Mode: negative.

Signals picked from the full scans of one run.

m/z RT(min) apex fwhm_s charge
115.917 0.05 4.1e0 4 -
217.854 0.08 7.1e0 8 -
217.859 0.09 1.2e1 5 -
138.903 0.09 2.0e0 5 -
144.936 0.10 4.1e0 6 -
190.921 0.12 2.1e1 4 -
178.976 0.12 1.2e1 6 -
183.009 0.13 1.5e1 7 -
206.971 0.14 2.5e1 10 -
103.923 0.14 1.1e1 5 -
347.770 0.15 2.0e0 4 -
162.982 0.16 2.0e1 4 -
134.987 0.16 1.3e1 3 -
263.867 0.16 9.1e0 3 -
117.929 0.17 5.1e0 4 -
118.987 0.18 7.1e0 6 -
183.013 0.19 1.9e1 4 -
173.873 0.19 1.3e1 8 -
178.977 0.20 1.1e1 5 -
159.891 0.20 6.1e0 3 -
182.897 0.22 6.1e0 4 -
190.925 0.24 1.7e1 4 -
145.929 0.24 7.1e0 3 -
206.968 0.25 2.5e1 6 -
134.866 0.25 5.1e0 4 -
173.871 0.25 9.9e0 7 -
229.014 0.25 8.1e0 5 -
164.897 0.25 3.0e0 7 -
178.982 0.26 1.1e1 4 -
146.889 0.26 3.0e0 4 -
103.919 0.27 1.4e1 6 -
104.924 0.27 3.0e0 5 -
146.936 0.28 1.9e1 5 -
129.878 0.28 4.1e0 6 -
136.907 0.28 4.1e0 5 -
115.911 0.28 2.0e0 3 -
307.848 0.30 1.0e1 5 -
142.944 0.30 3.0e0 6 -
134.982 0.31 1.4e1 5 -
162.887 0.32 9.1e0 3 -
105.926 0.32 5.1e0 3 -
164.892 0.33 4.7e0 5 -
101.941 0.35 2.0e0 5 -
178.975 0.36 1.7e1 4 -
146.938 0.36 1.4e1 9 -
150.911 0.36 5.1e0 5 -
502.705 0.36 2.0e0 3 -
102.946 0.37 2.8e1 3 -
162.979 0.37 1.9e1 9 -
156.890 0.38 6.1e0 11 -
100.954 0.38 5.1e0 3 -
147.900 0.38 4.1e0 5 -
173.868 0.39 1.0e1 5 -
118.990 0.40 8.7e0 7 -
134.870 0.41 7.1e0 4 -
159.893 0.41 6.1e0 4 -
175.862 0.41 3.0e0 5 -
263.870 0.42 8.1e0 7 -
162.927 0.43 6.1e0 10 -
233.890 0.43 3.0e0 4 -
103.910 0.44 4.1e0 4 -
178.973 0.45 1.5e1 7 -
420.796 0.45 3.0e0 4 -
152.892 0.46 2.0e0 4 -
180.970 0.47 4.1e0 4 -
496.725 0.48 4.1e0 4 -
102.947 0.51 2.5e1 8 -
162.982 0.51 1.6e1 7 -
116.928 0.51 1.4e1 7 -
134.986 0.51 1.2e1 6 -
173.867 0.52 1.5e1 5 -
162.891 0.52 7.1e0 11 -
156.892 0.53 5.2e0 5 -
129.929 0.55 2.0e0 3 -
190.928 0.56 1.7e1 4 -
125.877 0.56 2.0e0 5 -
144.894 0.57 3.0e0 5 -
160.899 0.57 8.1e0 3 -
180.900 0.57 6.1e0 5 -
307.853 0.59 4.1e0 6 -
183.010 0.60 2.0e1 6 -
159.886 0.60 5.1e0 3 -
334.788 0.60 3.0e0 5 -
118.994 0.61 1.0e1 3 -
183.014 0.63 1.9e1 8 -
210.945 0.63 6.1e0 4 -
103.917 0.65 8.1e0 5 -
134.986 0.67 1.8e1 4 -
118.990 0.67 1.8e1 3 -
156.890 0.68 8.1e0 2 -
1134.718 0.72 3.1e1 3 -
1249.685 0.72 2.9e1 3 1
651.816 0.72 2.8e1 3 -
292.929 0.73 3.0e1 3 -
564.810 0.73 2.7e1 4 -
1123.718 0.73 2.5e1 3 -
1264.664 0.73 2.2e1 3 -
898.772 0.73 1.4e1 3 -
978.713 0.74 1.4e1 4 -
1610.196 0.80 4.0e1 3 -
